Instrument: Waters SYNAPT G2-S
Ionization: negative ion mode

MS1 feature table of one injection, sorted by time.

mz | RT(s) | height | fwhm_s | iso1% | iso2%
166.909 | 305 | 1.9e2 | 64 | - | -
236.925 | 305 | 1.5e2 | 36 | - | -
583.037 | 309 | 9.2e2 | 20 | - | -
263.003 | 309 | 5.7e2 | 28 | - | -
257.137 | 309 | 2.2e2 | 20 | - | -
413.211 | 313 | 9.8e2 | 15 | - | -
497.229 | 313 | 4.1e2 | 68 | - | -
304.910 | 313 | 3.5e2 | 56 | - | -
206.970 | 313 | 3.3e2 | 44 | - | -
143.934 | 313 | 2.0e2 | 51 | - | -
195.912 | 317 | 1.1e3 | 153 | - | -
289.882 | 317 | 8.2e2 | 92 | - | -
310.926 | 317 | 5.8e2 | 73 | - | -
186.928 | 317 | 4.8e2 | 68 | - | -
429.130 | 317 | 4.4e2 | 36 | - | -
446.899 | 317 | 2.5e2 | 76 | - | -
533.824 | 317 | 1.9e2 | 40 | - | -
129.976 | 317 | 1.6e2 | 23 | - | -
316.943 | 320 | 9.5e2 | 49 | - | -
397.108 | 320 | 6.7e2 | 20 | - | -
254.921 | 320 | 6.5e2 | 40 | - | -
409.141 | 320 | 4.9e2 | 20 | - | -
347.202 | 320 | 4.7e2 | 25 | - | -
317.875 | 320 | 4.1e2 | 157 | - | -
146.937 | 320 | 3.8e2 | 71 | - | -
341.153 | 325 | 9.9e2 | 36 | - | -
146.960 | 325 | 8.2e2 | 197 | - | -
243.877 | 325 | 6.3e2 | 181 | - | -
207.929 | 325 | 5.1e2 | 132 | - | -
167.917 | 325 | 3.5e2 | 64 | - | -
498.196 | 325 | 2.8e2 | 40 | - | -
151.923 | 328 | 9.3e2 | 169 | - | -
180.972 | 328 | 9.1e2 | 108 | - | -
271.114 | 328 | 9.0e2 | 16 | - | -
181.086 | 328 | 7.7e2 | 25 | - | -
283.046 | 328 | 3.3e2 | 20 | - | -
164.926 | 328 | 3.1e2 | 71 | - | -
329.867 | 328 | 2.1e2 | 60 | - | -
248.902 | 328 | 1.9e2 | 33 | - | -
452.914 | 333 | 4.1e2 | 71 | - | -
161.925 | 333 | 3.8e2 | 16 | - | -
355.153 | 333 | 3.2e2 | 25 | - | -
365.882 | 333 | 3.2e2 | 71 | - | -
344.015 | 333 | 2.8e2 | 28 | - | -
352.847 | 333 | 2.5e2 | 43 | - | -
407.090 | 337 | 9.1e2 | 20 | - | -
267.121 | 337 | 8.4e2 | 16 | - | -
371.895 | 337 | 2.8e2 | 40 | - | -
289.161 | 337 | 2.7e2 | 53 | - | -
101.941 | 341 | 9.5e2 | 262 | - | -
289.064 | 341 | 9.3e2 | 40 | - | -
423.121 | 341 | 6.1e2 | 20 | - | -
275.088 | 341 | 5.3e2 | 28 | - | -
493.159 | 341 | 4.5e2 | 20 | - | -
514.884 | 341 | 2.6e2 | 60 | - | -
339.861 | 341 | 2.5e2 | 28 | - | -
375.160 | 345 | 7.9e2 | 32 | - | -
384.929 | 345 | 5.6e2 | 64 | - | -
291.118 | 345 | 5.2e2 | 33 | - | -
207.100 | 345 | 3.1e2 | 32 | - | -
192.928 | 345 | 2.8e2 | 51 | - | -
481.122 | 348 | 7.3e2 | 40 | - | -
451.149 | 348 | 6.8e2 | 33 | - | -
391.154 | 348 | 4.4e2 | 56 | - | -
229.142 | 357 | 1.1e3 | 40 | - | -
245.137 | 357 | 9.0e2 | 40 | - | -
253.104 | 357 | 5.5e2 | 21 | - | -
363.176 | 357 | 4.8e2 | 32 | - | -
149.907 | 357 | 4.0e2 | 129 | - | -
429.164 | 361 | 1.0e3 | 25 | - | -
361.144 | 361 | 9.1e2 | 45 | - | -
473.230 | 361 | 9.0e2 | 33 | - | -
449.229 | 361 | 4.4e2 | 28 | - | -
475.210 | 365 | 1.1e3 | 33 | - | -
348.143 | 365 | 6.7e2 | 20 | - | -
231.158 | 365 | 6.5e2 | 33 | - | -
425.137 | 365 | 6.1e2 | 20 | - | -
495.175 | 365 | 5.3e2 | 28 | - | -
283.151 | 365 | 5.2e2 | 32 | - | -
565.176 | 365 | 4.4e2 | 25 | - | -
433.142 | 365 | 4.2e2 | 17 | - | -
469.158 | 365 | 3.0e2 | 28 | - | -
451.133 | 370 | 9.9e2 | 12 | - | -
360.179 | 373 | 9.5e2 | 32 | - | -
211.096 | 373 | 6.7e2 | 28 | - | -
473.194 | 373 | 6.5e2 | 45 | - | -
199.132 | 377 | 9.2e2 | 20 | - | -
247.071 | 377 | 7.6e2 | 25 | - | -
453.129 | 377 | 6.5e2 | 57 | - | -
595.257 | 377 | 5.9e2 | 52 | - | -
414.150 | 377 | 5.6e2 | 42 | - | -
374.158 | 377 | 5.2e2 | 40 | - | -
241.143 | 377 | 4.5e2 | 37 | - | -
485.191 | 377 | 4.1e2 | 49 | - | -
593.244 | 382 | 9.8e2 | 25 | - | -
279.157 | 382 | 9.1e2 | 37 | - | -
209.117 | 382 | 8.5e2 | 65 | - | -
386.149 | 382 | 7.9e2 | 28 | - | -
501.225 | 382 | 6.0e2 | 57 | - | -
276.125 | 385 | 1.0e3 | 13 | - | -
311.146 | 385 | 9.1e2 | 29 | - | -
381.147 | 385 | 8.6e2 | 37 | - | -
362.157 | 385 | 8.0e2 | 29 | - | -
471.213 | 385 | 7.4e2 | 65 | - | -
281.173 | 390 | 5.9e2 | 20 | - | -
439.226 | 390 | 3.7e2 | 54 | - | -
485.230 | 393 | 1.1e3 | 70 | - | -
387.233 | 393 | 9.4e2 | 25 | - | -
325.198 | 393 | 8.8e2 | 25 | - | -
531.270 | 393 | 8.6e2 | 54 | - | -
461.175 | 393 | 7.5e2 | 45 | - | -
641.327 | 393 | 6.9e2 | 25 | - | -
401.175 | 398 | 9.5e2 | 70 | - | -
376.174 | 398 | 7.8e2 | 37 | - | -
475.246 | 398 | 5.5e2 | 74 | - | -
335.145 | 398 | 5.4e2 | 37 | - | -
477.261 | 398 | 4.7e2 | 25 | - | -
313.162 | 402 | 1.1e3 | 29 | - | -
311.182 | 402 | 6.9e2 | 24 | - | -
309.167 | 402 | 6.4e2 | 61 | - | -
469.197 | 402 | 5.3e2 | 49 | - | -
389.209 | 402 | 4.9e2 | 25 | - | -
325.161 | 402 | 4.6e2 | 32 | - | -
401.210 | 402 | 4.3e2 | 20 | - | -
391.228 | 405 | 1.0e3 | 20 | - | -
519.307 | 405 | 8.7e2 | 20 | - | -
481.160 | 405 | 7.6e2 | 33 | - | -
295.115 | 405 | 7.0e2 | 29 | - | -
553.251 | 405 | 6.1e2 | 45 | - | -
283.187 | 405 | 5.6e2 | 40 | - | -
251.163 | 405 | 5.6e2 | 24 | - | -
385.218 | 405 | 4.6e2 | 24 | - | -
321.167 | 410 | 1.1e3 | 25 | - | -
349.196 | 410 | 1.1e3 | 33 | - | -
295.151 | 410 | 1.0e3 | 49 | - | -
331.207 | 410 | 6.1e2 | 37 | - | -
351.214 | 410 | 5.4e2 | 45 | - | -
485.265 | 410 | 4.7e2 | 49 | - | -
146.961 | 410 | 4.5e2 | 64 | - | -
339.176 | 414 | 9.0e2 | 20 | - | -
371.238 | 414 | 6.5e2 | 49 | - | -
503.278 | 414 | 6.5e2 | 32 | - | -
329.193 | 414 | 5.8e2 | 65 | - | -
537.259 | 414 | 5.6e2 | 33 | - | -
491.219 | 418 | 7.3e2 | 45 | - | -
497.160 | 418 | 7.1e2 | 29 | - | -
501.260 | 418 | 7.0e2 | 52 | - | -
323.182 | 418 | 6.1e2 | 42 | - | -
301.199 | 418 | 5.7e2 | 32 | - | -
377.177 | 418 | 4.2e2 | 17 | - | -
443.258 | 418 | 3.5e2 | 53 | - | -
353.228 | 422 | 1.1e3 | 32 | - | -
341.192 | 422 | 1.0e3 | 20 | - | -
584.223 | 422 | 7.6e2 | 44 | - | -
367.172 | 422 | 7.0e2 | 40 | - | -
499.245 | 422 | 7.0e2 | 65 | - | -
313.198 | 422 | 5.9e2 | 57 | - | -
457.160 | 427 | 1.1e3 | 12 | - | -
609.350 | 427 | 5.9e2 | 32 | - | -
479.256 | 427 | 5.3e2 | 57 | - | -
429.242 | 427 | 4.0e2 | 40 | - | -
339.214 | 427 | 3.7e2 | 53 | - | -
478.257 | 427 | 3.6e2 | 24 | - | -
347.181 | 430 | 7.6e2 | 42 | - | -
457.237 | 430 | 7.5e2 | 33 | - | -
455.257 | 430 | 6.4e2 | 41 | - | -
503.313 | 430 | 5.9e2 | 35 | - | -
365.192 | 430 | 5.7e2 | 52 | - | -
403.227 | 430 | 4.8e2 | 53 | - | -
417.241 | 430 | 4.1e2 | 60 | - | -
151.923 | 430 | 3.8e2 | 48 | - | -
505.291 | 430 | 3.7e2 | 25 | - | -
355.244 | 434 | 7.8e2 | 20 | - | -
431.257 | 434 | 6.8e2 | 25 | - | -
461.227 | 434 | 5.8e2 | 17 | - | -
357.186 | 434 | 3.6e2 | 25 | - | -
495.288 | 439 | 1.1e3 | 17 | - | -
467.219 | 439 | 1.0e3 | 17 | - | -
447.252 | 439 | 8.8e2 | 28 | - | -
347.201 | 439 | 8.4e2 | 21 | - | -
491.243 | 439 | 5.9e2 | 25 | - | -
327.214 | 439 | 4.9e2 | 81 | - | -
277.140 | 442 | 8.8e2 | 35 | - | -
471.104 | 442 | 6.2e2 | 37 | - | -
481.272 | 442 | 6.1e2 | 60 | - | -
459.251 | 442 | 5.9e2 | 28 | - | -
359.166 | 442 | 5.8e2 | 24 | - | -
457.271 | 442 | 4.1e2 | 32 | - | -
191.018 | 442 | 2.2e2 | 28 | - | -
351.159 | 447 | 1.1e3 | 33 | - | -
269.172 | 447 | 9.5e2 | 28 | - | -
393.185 | 447 | 9.5e2 | 41 | - | -
469.234 | 447 | 8.3e2 | 28 | 47 | -
551.230 | 447 | 5.6e2 | 35 | - | -
352.161 | 447 | 5.0e2 | 23 | - | -
501.299 | 447 | 4.4e2 | 28 | - | -
430.218 | 447 | 2.3e2 | 25 | - | -
275.123 | 450 | 8.1e2 | 32 | - | -
471.289 | 450 | 2.5e2 | 36 | - | -
433.272 | 450 | 2.4e2 | 25 | - | -
381.186 | 455 | 9.1e2 | 25 | - | -
329.192 | 455 | 7.9e2 | 23 | - | -
361.218 | 455 | 7.5e2 | 16 | - | -
373.179 | 455 | 4.3e2 | 15 | - | -
268.866 | 455 | 2.4e2 | 23 | - | -
469.271 | 459 | 6.7e2 | 48 | - | -
425.248 | 459 | 5.5e2 | 23 | - | -
239.083 | 459 | 2.7e2 | 56 | - | -
588.885 | 459 | 2.4e2 | 69 | - | -
200.880 | 459 | 2.0e2 | 60 | - | -
257.174 | 462 | 1.0e3 | 20 | - | -
409.180 | 462 | 4.8e2 | 15 | - | -
118.933 | 462 | 4.0e2 | 20 | - | -
487.281 | 462 | 2.4e2 | 20 | - | -
483.287 | 467 | 3.9e2 | 16 | - | -
281.618 | 467 | 3.5e2 | 28 | - | -
258.051 | 467 | 3.4e2 | 36 | - | -
359.202 | 467 | 2.8e2 | 33 | - | -
378.914 | 467 | 2.4e2 | 20 | - | -
475.281 | 467 | 1.7e2 | 16 | - | -
341.174 | 470 | 3.3e2 | 28 | - | -
239.079 | 470 | 2.9e2 | 36 | - | -
495.324 | 470 | 2.1e2 | 31 | - | -
423.269 | 470 | 1.8e2 | 36 | - | -
411.193 | 475 | 6.6e2 | 28 | - | -
480.270 | 475 | 6.0e2 | 36 | - | -
323.184 | 475 | 5.3e2 | 25 | - | -
668.201 | 475 | 2.5e2 | 36 | - | -
157.930 | 475 | 2.5e2 | 25 | - | -
578.235 | 475 | 2.5e2 | 44 | - | -
361.160 | 478 | 6.0e2 | 15 | - | -
212.000 | 478 | 1.7e2 | 36 | - | -
441.244 | 483 | 1.0e3 | 28 | - | -
426.826 | 483 | 2.0e2 | 48 | - | -
196.919 | 483 | 2.0e2 | 44 | - | -
183.010 | 487 | 4.1e2 | 36 | - | -
231.930 | 487 | 2.8e2 | 44 | - | -
400.901 | 487 | 1.7e2 | 20 | - | -
166.910 | 487 | 1.7e2 | 77 | - | -
260.913 | 490 | 4.6e2 | 101 | - | -
326.899 | 490 | 3.0e2 | 68 | - | -
281.620 | 490 | 3.0e2 | 23 | - | -
250.837 | 490 | 2.3e2 | 31 | - | -
192.927 | 495 | 5.0e2 | 119 | - | -
150.915 | 495 | 4.3e2 | 116 | - | -
146.922 | 495 | 3.3e2 | 31 | - | -
148.899 | 495 | 2.1e2 | 28 | - | -
181.990 | 495 | 1.6e2 | 23 | - | -
216.851 | 498 | 5.0e2 | 80 | - | -
411.229 | 498 | 2.7e2 | 20 | - | -
196.902 | 498 | 2.5e2 | 44 | - | -
295.133 | 503 | 6.3e2 | 28 | - | -
529.294 | 503 | 4.3e2 | 21 | - | -
306.918 | 503 | 2.3e2 | 25 | - | -
174.863 | 506 | 3.0e2 | 120 | - | -
353.174 | 506 | 2.1e2 | 36 | - | -
289.618 | 511 | 8.4e2 | 36 | - | -
338.854 | 511 | 1.3e2 | 36 | - | -
321.206 | 514 | 4.7e2 | 28 | - | -
102.948 | 514 | 4.0e2 | 153 | - | -
148.919 | 514 | 2.6e2 | 40 | - | -
395.242 | 518 | 3.5e2 | 23 | - | -
275.023 | 518 | 2.9e2 | 48 | - | -
312.167 | 518 | 2.5e2 | 40 | - | -
134.061 | 518 | 2.3e2 | 124 | - | -
172.957 | 518 | 1.8e2 | 36 | - | -
435.198 | 523 | 6.8e2 | 12 | - | -
313.234 | 523 | 2.9e2 | 51 | - | -
354.824 | 523 | 2.1e2 | 99 | - | -
315.250 | 526 | 1.0e3 | 25 | - | -
297.240 | 531 | 1.1e3 | 45 | - | -
309.170 | 531 | 8.4e2 | 28 | - | -
271.225 | 531 | 6.4e2 | 40 | - | -
437.214 | 531 | 6.0e2 | 28 | - | -
367.210 | 531 | 3.2e2 | 16 | - | -
421.218 | 531 | 1.9e2 | 25 | - | -
398.881 | 534 | 3.5e2 | 52 | - | -
283.134 | 534 | 3.2e2 | 28 | - | -
194.923 | 539 | 3.4e2 | 116 | - | -
464.870 | 539 | 2.9e2 | 31 | - | -
630.780 | 539 | 2.8e2 | 20 | - | -
396.884 | 543 | 6.3e2 | 56 | - | -
328.899 | 546 | 6.6e2 | 48 | - | -
298.244 | 546 | 4.3e2 | 28 | - | -
240.908 | 546 | 3.4e2 | 104 | - | -
365.228 | 546 | 3.3e2 | 53 | - | -
309.147 | 551 | 3.4e2 | 28 | - | -
435.199 | 554 | 6.4e2 | 16 | - | -
146.922 | 554 | 3.8e2 | 149 | - | -
353.196 | 554 | 2.9e2 | 36 | - | -
700.773 | 554 | 2.3e2 | 28 | - | -
146.938 | 559 | 5.4e2 | 137 | - | -
177.902 | 559 | 5.0e2 | 56 | - | -
462.868 | 559 | 3.5e2 | 88 | - | -
250.965 | 559 | 2.5e2 | 37 | - | -
311.197 | 562 | 8.4e2 | 32 | - | -
546.824 | 562 | 5.5e2 | 53 | - | -
294.827 | 562 | 4.6e2 | 56 | - | -
808.814 | 562 | 4.1e2 | 53 | - | -
250.838 | 562 | 2.8e2 | 37 | - | -
478.839 | 567 | 7.2e2 | 60 | - | -
407.180 | 567 | 5.6e2 | 41 | - | -
840.689 | 567 | 4.9e2 | 25 | - | -
264.854 | 567 | 4.8e2 | 68 | - | -
176.894 | 567 | 4.0e2 | 88 | - | -
385.933 | 567 | 3.5e2 | 68 | - | -
394.884 | 571 | 9.8e2 | 48 | - | -
118.926 | 571 | 9.7e2 | 61 | - | -
326.898 | 571 | 8.0e2 | 63 | - | -
256.843 | 571 | 7.8e2 | 40 | - | -
698.767 | 571 | 7.1e2 | 37 | - | -
630.783 | 571 | 5.9e2 | 52 | - | -
656.869 | 571 | 5.6e2 | 60 | - | -
258.912 | 571 | 5.6e2 | 45 | - | -
614.810 | 571 | 4.7e2 | 37 | - | -
195.905 | 571 | 4.2e2 | 80 | - | -
348.812 | 571 | 4.1e2 | 56 | - | -
766.750 | 571 | 3.9e2 | 113 | - | -
113.989 | 571 | 3.8e2 | 56 | - | -
332.838 | 571 | 3.6e2 | 41 | - | -
368.791 | 571 | 3.5e2 | 40 | - | -
778.679 | 571 | 3.2e2 | 57 | - | -
477.191 | 571 | 2.6e2 | 28 | - | -
748.684 | 571 | 2.6e2 | 33 | - | -
620.761 | 571 | 2.3e2 | 32 | - | -
409.238 | 571 | 2.2e2 | 28 | - | -
330.894 | 571 | 2.1e2 | 33 | - | -
764.663 | 571 | 1.5e2 | 28 | - | -
410.854 | 574 | 1.1e3 | 53 | - | -
562.797 | 574 | 7.7e2 | 45 | - | -
190.927 | 574 | 7.5e2 | 63 | - | -
104.953 | 574 | 5.9e2 | 48 | - | -
646.755 | 574 | 5.8e2 | 52 | - | -
300.807 | 574 | 4.9e2 | 24 | - | -
510.872 | 574 | 4.9e2 | 89 | - | -
834.733 | 574 | 4.0e2 | 45 | - | -
138.020 | 574 | 3.8e2 | 28 | - | -
183.012 | 574 | 3.1e2 | 65 | - | -
217.852 | 574 | 2.9e2 | 28 | - | -
275.882 | 574 | 2.7e2 | 76 | - | -
678.697 | 574 | 2.7e2 | 32 | - | -
476.828 | 574 | 2.5e2 | 60 | - | -
820.702 | 574 | 2.4e2 | 25 | - | -
605.862 | 574 | 2.2e2 | 32 | - | -
830.717 | 574 | 2.1e2 | 37 | - | -
756.730 | 574 | 2.0e2 | 32 | - | -
426.826 | 579 | 9.7e2 | 73 | - | -
494.811 | 579 | 8.4e2 | 53 | - | -
714.740 | 579 | 7.1e2 | 68 | 41 | 36
199.849 | 579 | 6.7e2 | 33 | - | -
327.122 | 579 | 6.1e2 | 24 | - | -
746.769 | 579 | 6.0e2 | 32 | - | -
374.812 | 579 | 5.3e2 | 35 | - | -
272.879 | 579 | 4.9e2 | 32 | - | -
239.834 | 579 | 4.5e2 | 48 | - | -
772.696 | 579 | 4.1e2 | 53 | - | -
236.839 | 579 | 3.7e2 | 65 | - | -
768.754 | 579 | 2.9e2 | 52 | - | -
840.673 | 579 | 2.8e2 | 65 | - | -
180.898 | 579 | 2.5e2 | 45 | - | -
678.780 | 579 | 2.5e2 | 48 | - | -
724.853 | 579 | 2.4e2 | 33 | - | -
596.826 | 579 | 2.2e2 | 40 | - | -
784.721 | 579 | 2.1e2 | 32 | - | -
824.716 | 579 | 2.1e2 | 37 | - | -
181.991 | 579 | 1.9e2 | 32 | - | -
296.887 | 579 | 1.8e2 | 100 | - | -
222.839 | 583 | 1.1e3 | 68 | - | -
377.267 | 583 | 9.2e2 | 33 | - | -
594.830 | 583 | 5.0e2 | 65 | - | -
730.716 | 583 | 4.8e2 | 37 | - | -
542.812 | 583 | 3.8e2 | 45 | - | -
544.816 | 583 | 3.7e2 | 137 | - | -
376.897 | 583 | 3.5e2 | 40 | - | -
682.796 | 583 | 3.4e2 | 53 | - | -
788.667 | 583 | 3.3e2 | 32 | - | -
710.725 | 583 | 3.3e2 | 41 | - | -
309.150 | 583 | 2.9e2 | 41 | - | -
400.823 | 583 | 2.9e2 | 60 | - | -
704.709 | 583 | 2.6e2 | 48 | - | -
732.794 | 583 | 2.5e2 | 23 | - | -
292.986 | 583 | 2.4e2 | 28 | - | -
740.664 | 583 | 2.1e2 | 25 | - | -
782.727 | 587 | 6.3e2 | 60 | - | -
442.886 | 587 | 5.3e2 | 84 | - | -
662.816 | 587 | 5.1e2 | 89 | - | -
184.915 | 587 | 4.5e2 | 72 | - | -
390.780 | 587 | 4.4e2 | 56 | - | -
814.672 | 587 | 4.3e2 | 48 | - | -
746.686 | 587 | 4.2e2 | 52 | - | -
416.796 | 587 | 3.6e2 | 68 | - | -
284.838 | 587 | 3.3e2 | 40 | - | -
322.792 | 587 | 3.3e2 | 56 | - | -
442.791 | 587 | 3.0e2 | 25 | - | -
138.909 | 587 | 2.8e2 | 53 | - | -
846.696 | 587 | 2.8e2 | 72 | - | -
280.826 | 587 | 2.3e2 | 36 | - | -
379.262 | 587 | 2.2e2 | 60 | - | -
290.855 | 591 | 7.2e2 | 76 | - | -
510.783 | 591 | 5.9e2 | 68 | - | -
